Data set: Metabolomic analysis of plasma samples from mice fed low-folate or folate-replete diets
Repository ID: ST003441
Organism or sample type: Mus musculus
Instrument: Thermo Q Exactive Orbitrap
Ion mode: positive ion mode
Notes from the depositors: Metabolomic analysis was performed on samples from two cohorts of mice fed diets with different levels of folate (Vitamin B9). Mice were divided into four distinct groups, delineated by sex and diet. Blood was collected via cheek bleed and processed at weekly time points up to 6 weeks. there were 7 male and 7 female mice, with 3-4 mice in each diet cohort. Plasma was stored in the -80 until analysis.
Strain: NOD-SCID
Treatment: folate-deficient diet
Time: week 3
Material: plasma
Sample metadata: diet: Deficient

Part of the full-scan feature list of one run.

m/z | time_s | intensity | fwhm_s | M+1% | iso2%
735.800 | 719 | 1.7e5 | 11 | - | -
755.821 | 720 | 2.2e5 | 20 | - | -
798.811 | 720 | 1.8e5 | 14 | - | -
201.984 | 721 | 2.2e5 | 10 | - | -
129.102 | 722 | 2.9e5 | 14 | - | -
613.157 | 724 | 8.1e5 | 11 | 25 | -
147.113 | 724 | 7.2e5 | 17 | - | -
798.726 | 724 | 3.3e5 | 15 | - | -
635.140 | 724 | 1.7e5 | 7 | - | -
307.083 | 725 | 3.5e5 | 11 | - | -
128.953 | 725 | 3.1e5 | 39 | - | -
641.148 | 725 | 2.0e5 | 7 | - | -
241.031 | 725 | 1.4e5 | 12 | - | -
130.086 | 726 | 7.6e5 | 23 | - | -
250.051 | 726 | 7.5e5 | 48 | - | -
735.747 | 726 | 4.2e5 | 7 | - | -
310.087 | 726 | 3.5e5 | 11 | - | -
776.595 | 726 | 2.6e5 | 8 | - | -
735.642 | 727 | 3.4e5 | 11 | - | -
704.576 | 727 | 2.0e5 | 63 | - | -
158.154 | 727 | 1.2e5 | 10 | - | -
212.177 | 727 | 1.2e5 | 6 | - | -
172.116 | 728 | 1.1e5 | 7 | - | -
776.455 | 730 | 3.1e5 | 7 | - | -
755.606 | 731 | 5.5e5 | 6 | - | -
175.144 | 731 | 2.3e5 | 5 | - | -
814.627 | 733 | 2.1e5 | 34 | - | -
173.128 | 733 | 1.3e5 | 17 | - | -
755.713 | 734 | 3.8e5 | 24 | - | -
774.653 | 734 | 1.6e5 | 8 | - | -
145.986 | 734 | 1.5e5 | 18 | - | -
755.035 | 736 | 3.8e5 | 7 | - | -
164.920 | 736 | 3.2e5 | 21 | - | -
262.888 | 737 | 4.0e5 | 15 | - | -
806.568 | 737 | 3.0e5 | 26 | - | -
776.622 | 737 | 2.6e5 | 11 | - | -
755.550 | 737 | 2.5e5 | 11 | - | -
142.939 | 738 | 6.5e5 | 18 | - | -
785.650 | 738 | 3.2e5 | 38 | - | -
212.103 | 738 | 3.1e5 | 39 | - | -
215.094 | 738 | 1.9e5 | 59 | - | -
864.577 | 738 | 1.8e5 | 13 | - | -
212.014 | 738 | 1.7e5 | 22 | - | -
147.076 | 738 | 1.7e5 | 9 | - | -
212.084 | 739 | 3.9e5 | 29 | - | -
813.681 | 740 | 4.4e5 | 33 | 51 | -
133.028 | 740 | 2.4e5 | 6 | - | -
836.611 | 740 | 1.5e5 | 15 | - | -
178.134 | 740 | 1.2e5 | 7 | - | -
176.961 | 741 | 3.6e5 | 12 | - | -
220.916 | 741 | 2.1e5 | 8 | - | -
290.072 | 741 | 2.0e5 | 8 | - | -
252.977 | 741 | 1.8e5 | 5 | - | -
212.176 | 741 | 1.7e5 | 43 | - | -
248.021 | 741 | 1.7e5 | 5 | - | -
189.113 | 741 | 1.5e5 | 21 | - | -
212.087 | 743 | 3.2e5 | 20 | - | -
137.983 | 743 | 3.1e5 | 11 | - | -
755.660 | 743 | 2.9e5 | 8 | - | -
734.567 | 743 | 2.8e5 | 21 | - | -
716.959 | 743 | 1.7e5 | 12 | - | -
400.243 | 743 | 1.6e5 | 84 | - | -
212.106 | 744 | 3.9e5 | 25 | - | -
835.601 | 744 | 2.6e5 | 38 | - | -
365.206 | 744 | 1.9e5 | 370 | - | -
190.107 | 744 | 1.8e5 | 29 | - | -
87.399 | 744 | 1.4e5 | 16 | - | -
202.180 | 745 | 1.6e5 | 107 | - | -
210.061 | 746 | 3.3e5 | 8 | - | -
776.819 | 746 | 2.2e5 | 6 | - | -
811.664 | 747 | 2.3e5 | 33 | - | -
787.663 | 747 | 1.9e5 | 12 | - | -
256.030 | 748 | 2.9e5 | 14 | - | -
616.175 | 748 | 2.1e5 | 58 | - | -
751.596 | 748 | 1.9e5 | 11 | - | -
193.133 | 748 | 1.7e5 | 25 | - | -
364.244 | 750 | 7.7e5 | 23 | 22 | -
274.040 | 750 | 1.4e5 | 8 | - | -
160.076 | 752 | 6.0e5 | 38 | - | -
297.056 | 752 | 2.2e5 | 13 | - | -
798.351 | 752 | 1.7e5 | 8 | - | -
236.998 | 753 | 4.6e5 | 13 | - | -
402.226 | 753 | 1.4e5 | 5 | - | -
798.724 | 754 | 2.3e5 | 21 | - | -
70.065 | 755 | 3.5e5 | 19 | - | -
344.184 | 755 | 2.7e5 | 17 | - | -
822.278 | 755 | 2.6e5 | 7 | - | -
735.281 | 755 | 2.4e5 | 13 | - | -
717.093 | 755 | 1.7e5 | 9 | - | -
145.985 | 755 | 1.3e5 | 45 | - | -
847.007 | 757 | 2.6e5 | 8 | - | -
155.079 | 757 | 2.2e5 | 18 | - | -
229.154 | 758 | 2.8e5 | 40 | - | -
177.061 | 758 | 1.7e5 | 13 | - | -
189.135 | 759 | 8.5e5 | 19 | - | -
189.113 | 760 | 1.5e5 | 45 | - | -
158.154 | 763 | 1.8e5 | 59 | - | -
109.101 | 763 | 1.5e5 | 47 | - | -
212.014 | 763 | 1.2e5 | 37 | - | -
173.128 | 765 | 1.9e5 | 23 | - | -
156.077 | 766 | 7.2e5 | 46 | - | -
110.071 | 766 | 1.1e5 | 32 | - | -
111.055 | 766 | 1.0e5 | 8 | - | -
137.071 | 767 | 8.2e5 | 19 | - | -
165.088 | 767 | 3.1e5 | 44 | - | -
290.269 | 767 | 1.5e5 | 76 | - | -
168.138 | 769 | 1.8e5 | 49 | - | -
822.188 | 770 | 2.9e5 | 11 | - | -
798.612 | 770 | 2.5e5 | 10 | - | -
798.811 | 770 | 2.3e5 | 8 | - | -
822.215 | 771 | 1.7e5 | 12 | - | -
123.964 | 772 | 1.4e5 | 31 | - | -
755.605 | 773 | 2.2e5 | 14 | - | -
142.948 | 773 | 1.5e5 | 51 | - | -
144.102 | 773 | 1.3e5 | 22 | - | -
290.207 | 773 | 1.2e5 | 13 | - | -
372.216 | 774 | 1.7e5 | 17 | - | -
785.650 | 774 | 1.2e5 | 24 | - | -
820.573 | 774 | 1.1e5 | 11 | - | -
139.050 | 779 | 8.3e4 | 21 | - | -
391.960 | 780 | 1.1e5 | 39 | - | -
787.665 | 782 | 1.8e5 | 13 | - | -
147.076 | 782 | 9.2e4 | 17 | - | -
312.177 | 783 | 1.7e5 | 16 | - | -
241.154 | 783 | 1.1e5 | 27 | - | -
304.899 | 783 | 1.0e5 | 29 | - | -
445.164 | 783 | 8.9e4 | 23 | - | -
163.133 | 783 | 7.3e4 | 6 | - | -
248.169 | 784 | 3.8e5 | 82 | - | -
735.907 | 784 | 1.8e5 | 10 | - | -
396.915 | 784 | 1.8e5 | 35 | - | -
128.953 | 785 | 5.4e5 | 51 | - | -
776.593 | 785 | 1.8e5 | 16 | - | -
405.199 | 785 | 1.7e5 | 41 | - | -
261.121 | 787 | 9.1e4 | 19 | - | -
212.178 | 787 | 9.0e4 | 12 | - | -
164.067 | 788 | 1.0e5 | 282 | - | -
203.223 | 788 | 9.2e4 | 21 | - | -
139.018 | 788 | 7.7e4 | 56 | - | -
125.090 | 789 | 9.6e4 | 16 | - | -
212.033 | 789 | 9.2e4 | 22 | - | -
776.677 | 790 | 1.0e5 | 12 | - | -
144.927 | 791 | 1.5e5 | 42 | - | -
382.876 | 793 | 9.3e4 | 28 | - | -
308.091 | 806 | 1.7e5 | 15 | - | -
246.181 | 806 | 1.1e5 | 16 | - | -
147.106 | 810 | 9.5e4 | 5 | - | -
208.191 | 812 | 7.9e4 | 47 | - | -
147.106 | 813 | 1.4e5 | 11 | - | -
130.081 | 813 | 1.2e5 | 11 | - | -
359.164 | 814 | 2.5e5 | 19 | - | -
147.118 | 814 | 1.5e5 | 21 | - | -
209.075 | 814 | 1.4e5 | 29 | - | -
251.135 | 814 | 1.0e5 | 22 | - | -
337.169 | 814 | 9.1e4 | 19 | - | -
331.165 | 814 | 8.3e4 | 17 | - | -
210.109 | 816 | 1.4e5 | 24 | - | -
207.051 | 816 | 1.1e5 | 26 | - | -
226.086 | 816 | 9.9e4 | 24 | - | -
101.107 | 816 | 8.1e4 | 17 | - | -
191.103 | 816 | 7.4e4 | 16 | - | -
129.102 | 817 | 7.8e5 | 21 | 9 | -
90.094 | 817 | 1.3e5 | 19 | - | -
185.069 | 817 | 8.6e4 | 18 | - | -
315.187 | 819 | 1.6e5 | 18 | - | -
358.200 | 821 | 2.5e5 | 30 | - | -
154.124 | 821 | 1.6e5 | 18 | - | -
199.091 | 821 | 1.2e5 | 22 | - | -
147.159 | 821 | 8.2e4 | 21 | - | -
136.100 | 822 | 9.8e4 | 18 | - | -
177.109 | 823 | 1.7e5 | 21 | - | -
402.164 | 824 | 9.2e4 | 21 | - | -
311.035 | 824 | 7.2e4 | 22 | - | -
231.069 | 827 | 1.6e5 | 34 | - | -
363.046 | 827 | 9.8e4 | 32 | - | -
808.582 | 827 | 7.7e4 | 12 | - | -
141.051 | 828 | 7.3e4 | 50 | - | -
758.717 | 833 | 1.3e5 | 11 | - | -
981.133 | 834 | 9.7e4 | 10 | - | -
853.306 | 835 | 1.3e5 | 12 | - | -
982.330 | 836 | 1.2e5 | 11 | - | -
909.991 | 836 | 1.1e5 | 15 | - | -
983.924 | 836 | 1.1e5 | 13 | - | -
803.407 | 838 | 1.6e5 | 18 | - | -
853.494 | 839 | 2.1e5 | 11 | - | -
910.260 | 839 | 1.8e5 | 23 | - | -
803.349 | 839 | 1.7e5 | 7 | - | -
853.620 | 839 | 1.6e5 | 10 | - | -
861.056 | 839 | 1.5e5 | 15 | - | -
975.353 | 839 | 1.1e5 | 6 | - | -
975.491 | 839 | 7.4e4 | 10 | - | -
910.193 | 840 | 2.0e5 | 16 | - | -
975.208 | 840 | 1.9e5 | 7 | - | -
803.169 | 840 | 1.7e5 | 7 | - | -
918.194 | 840 | 1.6e5 | 6 | - | -
910.059 | 840 | 1.3e5 | 16 | - | -
910.127 | 840 | 1.3e5 | 18 | 199 | -
853.431 | 841 | 2.6e5 | 17 | - | -
910.327 | 841 | 2.1e5 | 22 | - | -
860.992 | 841 | 1.8e5 | 10 | - | -
858.489 | 841 | 1.5e5 | 17 | - | -
858.302 | 841 | 1.3e5 | 10 | - | -
853.243 | 841 | 1.2e5 | 11 | 104 | -
853.556 | 842 | 2.4e5 | 18 | - | -
803.289 | 842 | 2.0e5 | 18 | - | -
853.369 | 842 | 1.9e5 | 11 | - | -
175.181 | 844 | 2.1e5 | 24 | - | -
918.329 | 844 | 1.6e5 | 18 | - | -
858.427 | 844 | 1.3e5 | 14 | - | -
175.111 | 845 | 4.8e5 | 14 | - | -
975.134 | 845 | 2.4e5 | 16 | - | -
918.125 | 845 | 1.4e5 | 15 | - | -
212.084 | 845 | 1.3e5 | 36 | - | -
915.524 | 845 | 9.9e4 | 12 | - | -
233.915 | 845 | 8.1e4 | 22 | - | -
175.106 | 845 | 8.0e4 | 16 | - | -
386.206 | 846 | 4.4e5 | 21 | - | -
116.071 | 846 | 3.9e5 | 24 | - | -
179.090 | 846 | 1.7e5 | 19 | - | -
219.083 | 847 | 5.5e5 | 19 | - | -
213.075 | 847 | 1.1e5 | 18 | - | -
384.220 | 847 | 1.0e5 | 55 | - | -
171.138 | 847 | 7.2e4 | 57 | - | -
70.065 | 848 | 2.3e5 | 22 | - | -
235.056 | 848 | 1.0e5 | 15 | - | -
253.096 | 848 | 8.2e4 | 27 | - | -
130.097 | 850 | 7.8e5 | 22 | - | -
184.130 | 850 | 2.1e5 | 21 | - | -
175.179 | 850 | 2.1e5 | 10 | - | -
167.104 | 850 | 2.1e5 | 14 | - | -
157.108 | 850 | 1.4e5 | 22 | - | -
138.105 | 850 | 1.4e5 | 22 | - | -
238.115 | 850 | 1.2e5 | 19 | - | -
175.131 | 850 | 1.1e5 | 18 | - | -
931.095 | 850 | 9.7e4 | 24 | - | -
396.214 | 850 | 9.3e4 | 18 | - | -
931.494 | 850 | 9.2e4 | 12 | - | -
254.092 | 850 | 8.1e4 | 16 | - | -
184.124 | 851 | 7.4e5 | 19 | - | -
207.109 | 851 | 2.5e5 | 18 | - | -
177.123 | 851 | 2.2e5 | 21 | - | -
371.212 | 851 | 1.5e5 | 11 | - | -
229.091 | 851 | 1.1e5 | 19 | - | -
259.075 | 851 | 9.4e4 | 16 | - | -
175.125 | 852 | 4.0e5 | 21 | - | -
803.348 | 852 | 2.2e5 | 11 | - | -
175.109 | 852 | 1.8e5 | 17 | - | -
237.081 | 852 | 8.9e4 | 10 | - | -
803.171 | 853 | 1.1e5 | 10 | - | -
175.060 | 854 | 1.2e5 | 11 | - | -
984.912 | 854 | 9.4e4 | 12 | - | -
980.990 | 856 | 1.2e5 | 10 | - | -
910.196 | 864 | 7.5e4 | 7 | - | -
659.376 | 868 | 1.1e5 | 9 | - | -
659.519 | 874 | 9.6e4 | 12 | - | -
853.494 | 874 | 8.2e4 | 12 | - | -
189.135 | 875 | 3.6e5 | 21 | - | -
616.175 | 885 | 1.6e5 | 52 | 39 | -
144.066 | 891 | 1.0e5 | 240 | - | -
138.055 | 892 | 2.3e5 | 119 | - | -
673.229 | 896 | 4.1e5 | 118 | - | -
812.612 | 897 | 7.5e4 | 12 | - | -
674.231 | 900 | 1.4e5 | 96 | - | -
290.087 | 904 | 1.4e5 | 106 | - | -
212.177 | 909 | 8.2e4 | 68 | - | -
954.746 | 909 | 7.4e4 | 12 | - | -
217.107 | 915 | 9.3e4 | 229 | - | -
212.013 | 919 | 9.2e4 | 49 | - | -
212.084 | 926 | 2.2e5 | 69 | - | -
212.176 | 926 | 9.6e4 | 21 | - | -
272.197 | 926 | 7.3e4 | 29 | - | -
171.138 | 930 | 9.6e4 | 191 | - | -
199.169 | 930 | 8.3e4 | 147 | - | -
97.991 | 934 | 1.3e5 | 308 | - | -
212.080 | 936 | 9.6e4 | 92 | - | -
212.012 | 936 | 8.6e4 | 7 | - | -
158.104 | 940 | 4.5e5 | 27 | - | -
306.852 | 945 | 7.6e4 | 17 | - | -
391.960 | 946 | 1.2e5 | 146 | - | -
257.933 | 947 | 7.5e5 | 18 | - | -
284.870 | 947 | 2.7e5 | 18 | - | -
262.888 | 948 | 4.8e5 | 18 | - | -
149.060 | 949 | 1.0e5 | 208 | - | -
308.091 | 949 | 8.5e4 | 40 | - | -
140.118 | 951 | 7.9e4 | 64 | - | -
86.060 | 952 | 1.3e5 | 207 | - | -
274.932 | 952 | 1.3e5 | 158 | - | -
342.854 | 952 | 9.1e4 | 19 | - | -
337.899 | 953 | 2.1e5 | 17 | - | -
133.097 | 953 | 7.7e4 | 113 | - | -
212.179 | 954 | 9.1e4 | 11 | - | -
212.013 | 958 | 1.2e5 | 27 | - | -
141.051 | 958 | 7.4e4 | 204 | - | -
318.938 | 959 | 9.2e4 | 157 | - | -
156.077 | 960 | 3.4e5 | 166 | - | -
261.121 | 960 | 1.4e5 | 143 | - | -
142.086 | 960 | 7.5e4 | 152 | - | -
136.062 | 964 | 7.8e4 | 178 | - | -
163.075 | 964 | 7.5e4 | 154 | - | -
125.071 | 965 | 6.4e5 | 295 | - | -
213.094 | 965 | 2.0e5 | 175 | - | -
400.887 | 965 | 1.2e5 | 109 | - | -
145.986 | 965 | 1.1e5 | 167 | - | -
212.177 | 966 | 1.2e5 | 43 | - | -
212.087 | 968 | 2.6e5 | 52 | - | -
396.915 | 968 | 1.7e5 | 193 | - | -
215.094 | 972 | 1.5e5 | 157 | - | -
758.568 | 972 | 1.1e5 | 18 | - | -
139.018 | 972 | 9.5e4 | 199 | - | -
352.909 | 972 | 8.2e4 | 153 | - | -
207.124 | 972 | 8.1e4 | 121 | - | -
311.945 | 974 | 1.0e5 | 165 | - | -
226.180 | 974 | 8.0e4 | 196 | - | -
212.109 | 979 | 1.2e5 | 151 | - | -
233.967 | 979 | 7.9e4 | 138 | - | -
158.081 | 979 | 7.5e4 | 7 | - | -
212.013 | 980 | 1.4e5 | 13 | - | -
218.936 | 980 | 8.1e4 | 106 | - | -
212.175 | 982 | 1.3e5 | 9 | - | -
165.088 | 989 | 1.3e5 | 154 | - | -
212.103 | 992 | 2.8e5 | 140 | - | -
276.195 | 993 | 3.7e5 | 215 | - | -
278.903 | 996 | 1.1e5 | 215 | - | -
194.118 | 999 | 2.4e5 | 186 | - | -
212.014 | 1000 | 1.3e5 | 18 | - | -
378.900 | 1000 | 7.6e4 | 103 | - | -
104.071 | 1003 | 3.9e5 | 152 | - | -
96.957 | 1004 | 7.4e4 | 130 | - | -
166.097 | 1007 | 1.7e5 | 327 | - | -
74.060 | 1009 | 1.1e5 | 205 | - | -
212.084 | 1011 | 3.0e5 | 130 | - | -
193.095 | 1013 | 2.3e5 | 141 | - | -
209.069 | 1014 | 8.0e4 | 96 | - | -
172.133 | 1015 | 7.3e5 | 181 | - | -
375.937 | 1015 | 1.1e5 | 149 | - | -
130.159 | 1016 | 1.1e5 | 141 | - | -
300.885 | 1016 | 7.5e4 | 45 | - | -
212.177 | 1017 | 1.3e5 | 23 | - | -
143.040 | 1019 | 1.9e5 | 159 | - | -
109.101 | 1019 | 1.5e5 | 163 | - | -
382.876 | 1019 | 1.2e5 | 226 | - | -
125.107 | 1019 | 9.3e4 | 159 | - | -
297.960 | 1019 | 8.1e4 | 100 | - | -
322.910 | 1022 | 9.0e4 | 201 | - | -
198.001 | 1024 | 1.0e5 | 177 | - | -
119.090 | 1024 | 8.1e4 | 118 | - | -
173.137 | 1025 | 1.0e5 | 121 | - | -
304.899 | 1026 | 1.4e5 | 210 | - | -
351.937 | 1026 | 1.2e5 | 143 | - | -
214.099 | 1027 | 3.4e5 | 165 | - | -
352.921 | 1027 | 9.5e4 | 106 | - | -
374.903 | 1028 | 1.9e5 | 86 | - | -
233.915 | 1032 | 2.5e5 | 140 | - | -
277.199 | 1033 | 8.4e4 | 169 | - | -
445.164 | 1034 | 2.5e5 | 83 | - | -
257.149 | 1036 | 1.4e5 | 155 | - | -
186.110 | 1036 | 7.8e4 | 23 | - | -
235.913 | 1037 | 2.2e5 | 143 | - | -
212.081 | 1038 | 1.4e5 | 52 | - | -
212.175 | 1038 | 1.3e5 | 32 | - | -
199.181 | 1038 | 1.2e5 | 199 | - | -
452.880 | 1038 | 1.0e5 | 113 | - | -
344.892 | 1039 | 7.5e4 | 39 | - | -
123.055 | 1041 | 1.5e5 | 349 | - | -
244.933 | 1041 | 9.2e4 | 123 | - | -
154.044 | 1042 | 1.0e5 | 154 | - | -
252.049 | 1044 | 1.9e5 | 113 | - | -
241.154 | 1044 | 1.3e5 | 149 | - | -
195.123 | 1044 | 7.6e4 | 140 | - | -
371.101 | 1045 | 1.1e5 | 197 | - | -
136.950 | 1045 | 7.3e4 | 68 | - | -
150.027 | 1048 | 1.4e5 | 257 | - | -
103.955 | 1050 | 1.6e5 | 276 | - | -
74.096 | 1050 | 1.0e5 | 170 | - | -
168.069 | 1051 | 3.8e5 | 19 | - | -
139.050 | 1053 | 1.3e5 | 169 | - | -
205.086 | 1053 | 1.2e5 | 195 | - | -
274.944 | 1053 | 9.0e4 | 62 | - | -
202.069 | 1053 | 8.8e4 | 41 | - | -
186.944 | 1054 | 1.9e5 | 35 | - | -
438.841 | 1054 | 8.5e4 | 56 | - | -
203.053 | 1054 | 7.8e4 | 50 | - | -
162.929 | 1055 | 1.1e5 | 106 | - | -
173.117 | 1055 | 1.1e5 | 148 | - | -
162.076 | 1055 | 7.2e4 | 149 | - | -
194.085 | 1056 | 3.2e5 | 159 | - | -
251.054 | 1056 | 1.8e5 | 98 | - | -
212.081 | 1056 | 1.1e5 | 10 | - | -
296.926 | 1059 | 1.0e5 | 60 | - | -
144.927 | 1060 | 5.2e5 | 53 | - | -
202.922 | 1060 | 2.2e5 | 43 | - | -
268.893 | 1060 | 1.5e5 | 15 | - | -
164.930 | 1060 | 1.2e5 | 84 | - | -
202.934 | 1060 | 9.5e4 | 30 | - | -
113.071 | 1060 | 9.2e4 | 186 | - | -
266.914 | 1060 | 8.0e4 | 38 | - | -
405.199 | 1061 | 3.7e5 | 148 | 23 | -
226.937 | 1061 | 1.3e5 | 12 | - | -
292.908 | 1061 | 1.3e5 | 8 | - | -
186.912 | 1061 | 8.6e4 | 16 | - | -
